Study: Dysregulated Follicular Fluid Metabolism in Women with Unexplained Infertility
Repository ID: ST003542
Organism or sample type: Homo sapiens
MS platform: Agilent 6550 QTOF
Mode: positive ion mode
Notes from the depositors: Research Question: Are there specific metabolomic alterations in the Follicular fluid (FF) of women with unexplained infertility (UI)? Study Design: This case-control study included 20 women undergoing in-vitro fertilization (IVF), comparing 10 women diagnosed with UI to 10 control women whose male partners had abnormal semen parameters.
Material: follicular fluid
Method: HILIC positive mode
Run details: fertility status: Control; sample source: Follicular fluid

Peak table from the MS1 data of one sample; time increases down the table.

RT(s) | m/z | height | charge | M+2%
268 | 800.6091 | 5.9e3 | 1 | -
268 | 184.1208 | 5.6e3 | - | -
268 | 143.1161 | 5.3e3 | - | -
268 | 380.1847 | 4.7e3 | - | -
268 | 289.1195 | 4.5e3 | - | -
268 | 280.1366 | 4.2e3 | - | -
268 | 361.0908 | 4.0e3 | - | -
268 | 176.0723 | 3.7e3 | - | -
268 | 142.0943 | 3.0e3 | - | -
268 | 321.1636 | 2.9e3 | - | -
268 | 372.2396 | 2.7e3 | - | -
268 | 279.0646 | 2.6e3 | - | -
268 | 277.1175 | 2.6e3 | - | -
268 | 346.1757 | 2.6e3 | - | -
268 | 255.6001 | 2.5e3 | - | -
268 | 127.0839 | 2.5e3 | - | -
268 | 435.2249 | 2.4e3 | - | -
268 | 318.1445 | 2.3e3 | - | -
268 | 409.2085 | 2.2e3 | - | -
271 | 212.0928 | 8.1e3 | - | -
271 | 760.5759 | 7.6e3 | 1 | -
271 | 283.1289 | 7.4e3 | - | -
271 | 202.1414 | 7.3e3 | - | -
271 | 423.2225 | 7.1e3 | - | -
271 | 323.1737 | 6.9e3 | - | -
271 | 150.1254 | 6.7e3 | - | -
271 | 772.5783 | 5.8e3 | 1 | -
271 | 240.1236 | 5.2e3 | - | -
271 | 211.1523 | 5.1e3 | - | -
271 | 210.1326 | 4.7e3 | - | -
271 | 309.1449 | 4.5e3 | - | -
271 | 272.0838 | 4.5e3 | - | -
271 | 338.2285 | 4.3e3 | - | -
271 | 810.5908 | 4.2e3 | - | -
271 | 808.5746 | 3.9e3 | - | -
271 | 806.5607 | 3.8e3 | - | -
271 | 295.1298 | 3.6e3 | - | -
271 | 812.6069 | 3.4e3 | - | -
271 | 254.1049 | 3.3e3 | - | -
271 | 397.2076 | 3.0e3 | - | -
271 | 153.0644 | 3.0e3 | - | -
271 | 744.5483 | 3.0e3 | - | -
271 | 226.1345 | 2.8e3 | - | -
271 | 358.2246 | 2.5e3 | - | -
271 | 152.0709 | 2.3e3 | - | -
271 | 337.1593 | 2.3e3 | - | -
271 | 135.0089 | 2.1e3 | - | -
271 | 203.1490 | 1.9e3 | - | -
271 | 394.2051 | 1.9e3 | - | -
271 | 766.5292 | 1.9e3 | - | -
271 | 268.1545 | 1.7e3 | - | -
275 | 782.5616 | 8.4e3 | 1 | -
275 | 129.1371 | 8.2e3 | - | -
275 | 352.1861 | 7.5e3 | - | -
275 | 322.1758 | 7.2e3 | - | -
275 | 242.1268 | 6.5e3 | - | -
275 | 784.5762 | 5.9e3 | - | -
275 | 746.5609 | 5.3e3 | 1 | -
275 | 100.1107 | 4.4e3 | - | -
275 | 283.1007 | 4.2e3 | - | -
275 | 253.1067 | 4.1e3 | - | -
275 | 213.1681 | 3.9e3 | - | -
275 | 356.2387 | 3.6e3 | - | -
275 | 229.1421 | 3.5e3 | - | -
275 | 358.2534 | 3.4e3 | - | -
275 | 309.1816 | 2.5e3 | - | -
275 | 291.1340 | 2.3e3 | - | -
275 | 294.3121 | 2.2e3 | - | -
280 | 194.1153 | 8.6e3 | - | -
280 | 542.3168 | 7.8e3 | 1 | -
280 | 369.2142 | 5.9e3 | - | -
280 | 566.3206 | 5.7e3 | - | -
280 | 413.2609 | 5.6e3 | - | -
280 | 192.1214 | 5.5e3 | - | -
280 | 424.2550 | 4.9e3 | - | -
280 | 438.2710 | 4.8e3 | - | -
280 | 454.2743 | 4.7e3 | - | -
280 | 462.2322 | 4.6e3 | - | -
280 | 265.0474 | 4.2e3 | - | -
280 | 476.2489 | 4.2e3 | - | -
280 | 505.2058 | 3.8e3 | - | -
280 | 278.0424 | 3.5e3 | - | -
280 | 440.2497 | 3.5e3 | - | -
280 | 326.1711 | 3.3e3 | - | -
280 | 256.1732 | 2.9e3 | - | -
280 | 268.1719 | 2.8e3 | - | -
280 | 377.2240 | 2.8e3 | - | -
280 | 348.1545 | 2.7e3 | - | -
280 | 193.1314 | 2.5e3 | - | -
280 | 282.1883 | 2.5e3 | - | -
280 | 452.2496 | 2.3e3 | - | -
280 | 406.2144 | 2.1e3 | - | -
284 | 481.3118 | 8.5e3 | - | -
284 | 552.3502 | 7.7e3 | - | -
284 | 184.0711 | 7.2e3 | - | -
284 | 701.4039 | 7.0e3 | - | -
284 | 212.1839 | 6.7e3 | - | -
284 | 242.1946 | 6.3e3 | - | -
284 | 759.6289 | 5.1e3 | - | -
284 | 351.2024 | 4.8e3 | - | -
284 | 114.8913 | 4.6e3 | - | -
284 | 365.2161 | 4.6e3 | - | -
284 | 232.2107 | 4.3e3 | - | -
284 | 796.5137 | 3.8e3 | - | -
284 | 824.5468 | 3.6e3 | - | -
284 | 554.3621 | 3.4e3 | - | -
284 | 631.5492 | 2.8e3 | - | -
284 | 801.6742 | 2.8e3 | - | -
284 | 325.2280 | 2.3e3 | - | -
287 | 319.0575 | 6.6e3 | - | -
287 | 142.0631 | 6.2e3 | - | -
287 | 284.1451 | 4.8e3 | - | -
287 | 139.0489 | 4.4e3 | - | -
287 | 376.2313 | 4.0e3 | - | -
287 | 407.1914 | 3.1e3 | - | -
287 | 852.5756 | 2.9e3 | - | -
287 | 355.1821 | 2.8e3 | - | -
287 | 469.2612 | 2.0e3 | - | -
291 | 531.2312 | 8.0e3 | - | -
291 | 198.0293 | 6.0e3 | - | -
291 | 459.3015 | 3.3e3 | - | -
295 | 510.3460 | 8.0e3 | - | -
295 | 308.1813 | 7.9e3 | - | -
295 | 586.3181 | 4.6e3 | - | -
295 | 503.3218 | 3.3e3 | - | -
295 | 274.8703 | 3.2e3 | - | -
295 | 280.8156 | 3.1e3 | - | -
295 | 544.7246 | 2.2e3 | - | -
295 | 532.6976 | 2.1e3 | - | -
295 | 547.2684 | 1.8e3 | - | -
295 | 282.8128 | 1.8e3 | - | -
298 | 478.3232 | 6.0e3 | - | -
298 | 482.3166 | 5.5e3 | - | -
298 | 602.2777 | 5.3e3 | - | -
298 | 508.3690 | 4.7e3 | - | -
298 | 661.3440 | 3.7e3 | - | -
298 | 478.2090 | 3.2e3 | - | -
298 | 604.2834 | 2.6e3 | - | -
298 | 176.8732 | 2.0e3 | - | -
303 | 482.3534 | 8.6e3 | - | -
303 | 592.2865 | 7.7e3 | 1 | -
303 | 339.3695 | 7.2e3 | - | -
303 | 590.3088 | 5.1e3 | - | -
303 | 252.9666 | 5.1e3 | - | -
303 | 407.1697 | 4.7e3 | - | -
303 | 720.3808 | 3.7e3 | - | -
303 | 775.4219 | 3.0e3 | - | -
303 | 533.2449 | 3.0e3 | - | -
303 | 505.3154 | 2.7e3 | - | -
303 | 665.5759 | 2.6e3 | - | -
303 | 732.3802 | 2.4e3 | - | -
303 | 517.3405 | 2.3e3 | - | -
303 | 470.3112 | 2.2e3 | - | -
303 | 677.3392 | 2.1e3 | - | -
308 | 292.8425 | 5.7e3 | - | -
308 | 542.7259 | 5.5e3 | - | -
308 | 336.1322 | 5.0e3 | - | -
308 | 398.2256 | 4.9e3 | - | -
308 | 458.7670 | 4.6e3 | - | -
308 | 493.3094 | 4.1e3 | - | -
308 | 453.2082 | 2.3e3 | - | -
312 | 550.3301 | 8.5e3 | - | -
312 | 649.3419 | 7.0e3 | - | -
312 | 576.2952 | 6.0e3 | - | -
312 | 633.3542 | 5.1e3 | - | -
312 | 749.4106 | 4.7e3 | 1 | -
312 | 706.3660 | 4.4e3 | - | -
312 | 704.3871 | 4.4e3 | - | -
312 | 647.3325 | 3.8e3 | - | -
312 | 706.3946 | 3.7e3 | - | -
312 | 834.4584 | 2.8e3 | - | -
312 | 761.4072 | 2.5e3 | - | -
312 | 442.7913 | 2.5e3 | - | -
312 | 777.4278 | 2.4e3 | - | -
312 | 526.7527 | 1.9e3 | - | -
317 | 285.2365 | 8.5e3 | - | -
317 | 469.3118 | 8.1e3 | - | -
317 | 593.3735 | 7.7e3 | - | -
317 | 463.3008 | 7.1e3 | 1 | -
317 | 621.3560 | 7.0e3 | - | -
317 | 692.3852 | 6.9e3 | - | -
317 | 664.4080 | 5.6e3 | - | -
317 | 650.3927 | 5.4e3 | 1 | -
317 | 299.1925 | 5.2e3 | - | -
317 | 763.4202 | 5.0e3 | - | -
317 | 690.3732 | 4.5e3 | - | -
317 | 340.2778 | 3.7e3 | - | -
317 | 567.3553 | 3.7e3 | - | -
317 | 254.1939 | 3.2e3 | - | -
317 | 619.3878 | 3.2e3 | - | -
317 | 721.4653 | 3.2e3 | - | -
317 | 806.4676 | 2.6e3 | - | -
317 | 818.4650 | 2.4e3 | - | -
317 | 445.2864 | 2.4e3 | - | -
322 | 579.3567 | 8.7e3 | 1 | -
322 | 214.2003 | 8.2e3 | - | -
322 | 422.2149 | 6.7e3 | - | -
322 | 577.3749 | 6.1e3 | 1 | -
322 | 619.3416 | 5.5e3 | - | -
322 | 707.4508 | 5.3e3 | 1 | -
